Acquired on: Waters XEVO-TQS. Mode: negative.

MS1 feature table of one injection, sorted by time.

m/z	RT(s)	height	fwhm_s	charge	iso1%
200.894	804	1.2e6	50	-	-
451.966	804	1.1e6	24	-	-
138.216	804	9.1e5	24	-	-
421.944	806	1.6e6	37	-	-
135.719	806	1.6e6	74	-	-
136.040	806	1.5e6	42	-	-
284.502	806	1.5e6	26	-	-
269.266	806	1.1e6	32	-	-
479.491	809	1.7e6	108	-	-
141.417	809	1.4e6	29	-	-
632.284	809	1.3e6	26	-	-
156.783	809	1.3e6	32	-	-
297.242	809	1.1e6	24	-	-
115.232	809	1.1e6	45	-	-
168.563	812	1.7e6	97	-	-
118.945	812	1.3e6	13	-	-
114.656	812	1.2e6	34	-	-
89.238	812	1.2e6	29	-	-
170.612	817	1.6e6	24	-	-
114.528	817	1.5e6	26	-	-
123.875	817	1.1e6	21	-	-
292.825	817	1.0e6	24	-	-
449.533	819	1.6e6	26	-	-
120.866	819	1.4e6	26	-	-
174.645	819	1.1e6	26	-	-
200.829	822	1.5e6	29	-	-
280.789	822	1.4e6	18	-	-
265.233	822	1.3e6	45	-	-
265.489	822	1.0e6	18	-	-
160.752	822	9.7e5	16	-	-
172.468	825	1.6e6	24	-	-
171.252	825	1.3e6	21	-	-
120.802	825	1.0e6	34	-	-
241.290	825	8.3e5	18	-	-
173.108	827	1.6e6	47	-	-
114.720	827	1.6e6	124	-	-
156.911	827	1.6e6	108	-	-
169.075	827	1.5e6	61	-	-
158.832	827	1.3e6	40	-	-
117.025	827	1.1e6	21	-	-
116.769	827	1.1e6	13	-	-
217.859	827	8.7e5	18	-	-
275.092	830	1.5e6	24	-	-
119.009	830	1.4e6	121	-	-
89.174	830	1.4e6	13	-	-
274.964	830	1.3e6	24	-	-
170.740	833	1.6e6	45	-	-
135.655	833	1.4e6	29	-	-
172.212	833	1.2e6	21	-	-
292.761	833	1.1e6	32	-	-
170.996	835	1.5e6	53	-	-
367.275	835	1.2e6	32	-	-
117.153	835	9.4e5	26	-	-
422.584	835	9.4e5	24	-	-
422.520	835	8.7e5	21	-	-
114.528	838	1.6e6	42	-	-
136.744	838	1.4e6	16	-	-
152.365	841	1.6e6	29	-	-
169.203	841	1.2e6	24	-	-
310.941	841	9.6e5	24	-	-
274.772	841	9.5e5	32	-	-
180.471	843	1.5e6	16	-	-
137.256	846	1.7e6	32	-	-
201.278	846	1.4e6	45	-	-
118.817	846	1.1e6	18	-	-
274.900	848	1.4e6	32	-	-
227.078	848	1.0e6	21	-	-
156.783	848	9.2e5	21	-	-
136.040	851	1.6e6	50	-	-
324.961	851	7.9e5	26	-	-
136.104	854	1.5e6	26	-	-
146.603	856	1.7e6	42	-	-
172.404	856	1.6e6	18	-	-
241.162	856	1.5e6	26	-	-
141.417	859	1.6e6	29	-	-
173.172	859	1.4e6	24	-	-
281.365	859	1.3e6	21	-	-
172.212	859	1.2e6	34	-	-
422.136	859	1.2e6	21	-	-
158.896	859	1.2e6	24	-	-
292.697	859	1.2e6	16	-	-
267.602	859	1.1e6	21	-	-
136.616	859	9.7e5	18	-	-
266.577	862	1.5e6	18	-	-
267.410	862	1.4e6	16	-	-
88.854	862	1.4e6	45	-	-
164.529	862	1.3e6	26	-	-
253.261	862	1.3e6	16	-	-
284.566	862	1.2e6	13	-	-
116.897	862	1.2e6	26	-	-
280.853	864	1.4e6	18	-	-
121.122	864	1.3e6	34	-	-
171.188	867	1.5e6	21	-	-
632.412	867	1.5e6	74	-	-
421.944	867	1.2e6	21	-	-
116.704	867	9.7e5	11	-	-
124.003	870	1.2e6	50	-	-
241.290	870	1.1e6	24	-	-
297.050	870	8.0e5	24	-	-
170.548	872	1.7e6	29	-	-
125.796	872	1.2e6	24	-	-
227.270	872	9.2e5	24	-	-
632.476	875	1.3e6	18	-	-
121.058	875	1.2e6	34	-	-
180.471	877	1.6e6	11	-	-
298.970	880	9.9e5	24	-	-
136.808	885	1.2e6	11	-	-
181.111	885	9.5e5	21	-	-
171.700	885	8.2e5	13	-	-
